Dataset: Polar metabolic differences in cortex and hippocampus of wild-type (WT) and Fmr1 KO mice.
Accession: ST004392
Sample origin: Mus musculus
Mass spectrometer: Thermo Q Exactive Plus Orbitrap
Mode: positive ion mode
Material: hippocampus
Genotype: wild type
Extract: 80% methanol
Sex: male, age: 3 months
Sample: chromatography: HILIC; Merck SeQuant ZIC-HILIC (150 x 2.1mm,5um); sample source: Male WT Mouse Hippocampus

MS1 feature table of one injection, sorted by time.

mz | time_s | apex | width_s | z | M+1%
224.914 | 28 | 2.0e5 | 7 | - | -
226.912 | 28 | 1.8e5 | 7 | - | -
215.094 | 28 | 3.8e4 | 9 | - | -
139.112 | 28 | 3.0e4 | 13 | - | -
251.054 | 28 | 2.2e4 | 10 | - | -
195.113 | 28 | 2.0e4 | 12 | - | -
137.060 | 29 | 2.0e4 | 7 | - | -
214.216 | 31 | 3.1e4 | 26 | - | -
79.042 | 31 | 2.6e4 | 25 | - | -
129.070 | 32 | 2.9e4 | 35 | - | -
288.253 | 32 | 2.8e4 | 16 | - | -
120.091 | 32 | 2.6e4 | 10 | - | -
87.056 | 32 | 2.5e4 | 16 | - | -
213.123 | 32 | 2.1e4 | 13 | - | -
163.098 | 34 | 2.7e4 | 20 | - | -
166.072 | 35 | 4.5e4 | 12 | - | -
302.129 | 35 | 4.0e4 | 35 | - | -
383.330 | 35 | 3.1e4 | 18 | - | -
101.071 | 35 | 3.1e4 | 25 | - | -
187.144 | 35 | 2.4e4 | 16 | - | -
192.159 | 37 | 2.7e4 | 29 | - | -
109.065 | 37 | 2.6e4 | 19 | - | -
174.112 | 37 | 2.3e4 | 18 | - | -
129.048 | 38 | 1.1e5 | 23 | - | -
413.092 | 38 | 9.5e4 | 13 | - | -
276.095 | 38 | 4.5e4 | 26 | - | -
140.107 | 38 | 3.3e4 | 19 | - | -
170.060 | 38 | 3.3e4 | 22 | - | -
208.133 | 38 | 3.1e4 | 10 | - | -
252.048 | 38 | 2.7e4 | 13 | - | -
160.097 | 38 | 2.2e4 | 28 | - | -
173.081 | 40 | 2.6e4 | 26 | - | -
117.066 | 40 | 2.3e4 | 9 | - | -
130.164 | 40 | 2.3e4 | 23 | - | -
267.195 | 41 | 2.4e4 | 18 | - | -
125.096 | 41 | 2.4e4 | 31 | - | -
211.169 | 41 | 2.2e4 | 31 | - | -
216.123 | 41 | 2.2e4 | 15 | - | -
121.029 | 42 | 2.6e4 | 23 | - | -
105.045 | 42 | 2.5e4 | 34 | - | -
